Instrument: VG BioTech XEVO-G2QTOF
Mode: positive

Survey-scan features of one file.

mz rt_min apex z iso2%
781.395 4.31 6.7e2 - -
185.080 4.31 6.2e2 - -
439.276 4.31 5.0e2 - -
593.311 4.31 3.6e2 - -
403.256 4.31 3.0e2 - -
439.257 4.31 3.0e2 - -
485.263 4.31 2.2e2 - -
182.986 4.31 1.5e2 - -
610.300 4.32 6.3e2 - -
467.240 4.32 4.2e2 - -
620.365 4.32 3.9e2 - -
458.297 4.32 3.3e2 - -
440.280 4.32 2.8e2 - -
422.280 4.32 2.5e2 - -
575.384 4.32 2.4e2 - -
253.177 4.32 2.3e2 - -
239.128 4.32 2.0e2 - -
591.389 4.32 1.9e2 - -
247.641 4.33 7.0e2 - -
411.331 4.33 3.8e2 - -
436.216 4.33 3.0e2 - -
141.089 4.33 2.8e2 - -
467.190 4.33 2.6e2 - -
421.238 4.33 2.0e2 - -
440.301 4.33 1.5e2 - -
565.212 4.34 6.0e2 1 -
839.441 4.34 6.0e2 - -
624.289 4.34 3.4e2 - -
573.370 4.34 2.7e2 - -
611.317 4.34 1.6e2 - -
145.046 4.34 1.5e2 - -
325.110 4.34 1.4e2 - -
235.176 4.34 1.3e2 - -
377.321 4.35 7.5e2 1 -
393.318 4.35 5.2e2 - -
329.251 4.35 4.2e2 - -
459.291 4.35 4.0e2 - -
441.291 4.35 3.2e2 - -
395.335 4.35 2.7e2 - -
581.209 4.35 2.4e2 - -
394.319 4.35 2.4e2 - -
429.339 4.35 2.1e2 - -
587.253 4.35 1.8e2 - -
568.220 4.35 1.7e2 - -
413.347 4.35 1.7e2 - -
567.229 4.36 7.5e2 1 -
677.383 4.36 7.0e2 - -
133.101 4.36 4.6e2 - -
405.194 4.36 4.5e2 - -
1019.502 4.36 4.4e2 - -
187.097 4.36 3.9e2 - -
353.163 4.36 2.9e2 - -
521.353 4.36 2.9e2 - -
677.213 4.36 1.8e2 - -
413.334 4.36 1.5e2 - -
315.134 4.36 1.4e2 - -
195.066 4.38 6.5e2 - -
487.267 4.38 5.8e2 - -
165.056 4.38 3.7e2 - -
151.074 4.38 3.5e2 - -
521.373 4.38 3.3e2 - -
329.243 4.38 2.9e2 - -
593.212 4.38 2.6e2 - -
499.228 4.38 1.4e2 - -
109.028 4.38 1.3e2 - -
590.288 4.42 2.6e2 - -
473.293 4.42 1.8e2 - -
471.270 4.42 2.8e2 - -
665.415 4.42 2.6e2 - -
475.299 4.42 1.6e2 - -
473.274 4.42 2.1e2 - -
725.378 4.42 1.5e2 - -
814.285 4.42 1.3e2 - -
455.276 4.43 4.3e2 - -
622.268 4.43 2.9e2 - -
254.155 4.43 2.5e2 - -
211.132 4.43 2.2e2 - -
575.397 4.43 2.1e2 - -
358.201 4.43 1.8e2 - -
163.037 4.43 1.8e2 - -
221.194 4.43 1.3e2 - -
455.270 4.43 4.6e2 - -
707.361 4.43 2.0e2 - -
112.017 4.43 1.7e2 - -
513.208 4.43 1.6e2 - -
257.190 4.43 1.5e2 - -
507.364 4.43 1.3e2 - -
381.136 4.43 3.7e2 - -
626.292 4.43 3.2e2 - -
437.257 4.43 2.8e2 - -
737.435 4.43 2.6e2 - -
467.227 4.43 2.5e2 - -
147.115 4.43 2.2e2 - -
128.950 4.43 1.9e2 - -
127.041 4.43 1.9e2 - -
511.228 4.43 1.9e2 - -
543.385 4.43 1.9e2 - -
735.325 4.43 1.6e2 - -
153.124 4.43 1.6e2 - -
541.376 4.43 1.5e2 - -
457.291 4.43 4.0e2 - -
201.160 4.43 3.8e2 - -
233.153 4.43 3.3e2 - -
110.021 4.43 3.0e2 - -
186.955 4.43 3.0e2 - -
605.274 4.43 2.9e2 - -
441.296 4.43 2.8e2 - -
127.038 4.43 2.6e2 - -
579.404 4.43 2.5e2 - -
887.411 4.43 2.4e2 - -
753.319 4.43 2.2e2 - -
145.101 4.43 1.9e2 - -
518.331 4.43 1.7e2 - -
426.238 4.43 1.6e2 - -
393.309 4.43 1.6e2 - -
754.347 4.43 1.3e2 - -
167.106 4.44 5.3e2 - -
111.020 4.44 5.2e2 - -
191.142 4.44 4.9e2 - -
209.115 4.44 4.9e2 - -
606.287 4.44 4.7e2 - -
607.281 4.44 3.8e2 - -
451.242 4.44 2.8e2 - -
371.193 4.44 2.4e2 - -
423.293 4.44 2.3e2 - -
169.978 4.44 2.2e2 - -
437.274 4.44 1.9e2 - -
796.360 4.44 1.8e2 - -
171.991 4.44 1.7e2 - -
135.118 4.44 1.6e2 - -
623.274 4.44 1.5e2 - -
125.096 4.44 1.4e2 - -
236.143 4.44 1.3e2 - -
371.207 4.44 3.8e2 - -
550.220 4.44 3.7e2 1 -
575.376 4.44 3.3e2 - -
253.183 4.44 2.4e2 - -
531.207 4.44 2.4e2 - -
739.331 4.44 1.9e2 - -
549.203 4.44 5.3e2 - -
209.119 4.44 4.9e2 - -
737.326 4.44 4.4e2 - -
130.122 4.44 4.1e2 - -
130.966 4.44 3.3e2 - -
314.134 4.44 2.8e2 - -
521.361 4.44 2.3e2 - -
235.171 4.44 2.0e2 - -
368.156 4.44 2.0e2 - -
121.100 4.44 1.9e2 - -
181.121 4.44 1.8e2 - -
409.155 4.44 1.7e2 - -
516.209 4.44 1.7e2 - -
737.431 4.44 1.7e2 - -
625.286 4.44 1.7e2 - -
949.489 4.44 1.4e2 - -
535.245 4.44 1.4e2 - -
1018.368 4.44 1.4e2 - -
622.264 4.45 4.9e2 - -
177.054 4.45 4.0e2 - -
575.387 4.45 2.7e2 - -
203.181 4.45 2.1e2 - -
590.295 4.45 2.0e2 - -
271.205 4.45 1.8e2 - -
227.128 4.45 1.5e2 - -
197.114 4.45 1.4e2 - -
314.147 4.45 3.2e2 - -
1357.198 4.46 4.4e2 - -
1358.510 4.46 3.7e2 - -
1019.144 4.46 3.4e2 - -
887.450 4.46 1.6e2 - -
419.259 4.46 1.5e2 - -
195.060 4.46 1.5e2 - -
564.195 4.46 1.4e2 - -
549.229 4.46 4.8e2 - -
1018.404 4.46 4.4e2 2 -
201.167 4.46 3.6e2 - -
423.276 4.46 2.2e2 - -
491.300 4.46 2.0e2 - -
194.082 4.46 1.6e2 - -
549.217 4.47 8.5e2 - -
624.281 4.47 2.8e2 - -
559.390 4.47 2.5e2 - -
405.263 4.47 2.4e2 - -
457.287 4.47 2.1e2 - -
1358.842 4.47 2.0e2 - -
1018.387 4.47 5.1e2 - -
622.251 4.47 4.7e2 - -
473.288 4.47 3.2e2 1 -
659.301 4.47 2.8e2 - -
623.268 4.47 2.6e2 - -
753.320 4.47 2.6e2 - -
358.211 4.47 1.8e2 - -
557.365 4.47 1.7e2 - -
154.990 4.47 1.5e2 - -
1357.529 4.47 6.5e2 - -
365.144 4.47 4.7e2 - -
167.109 4.47 2.6e2 - -
608.307 4.47 2.1e2 - -
501.248 4.47 1.8e2 - -
335.152 4.47 1.4e2 - -
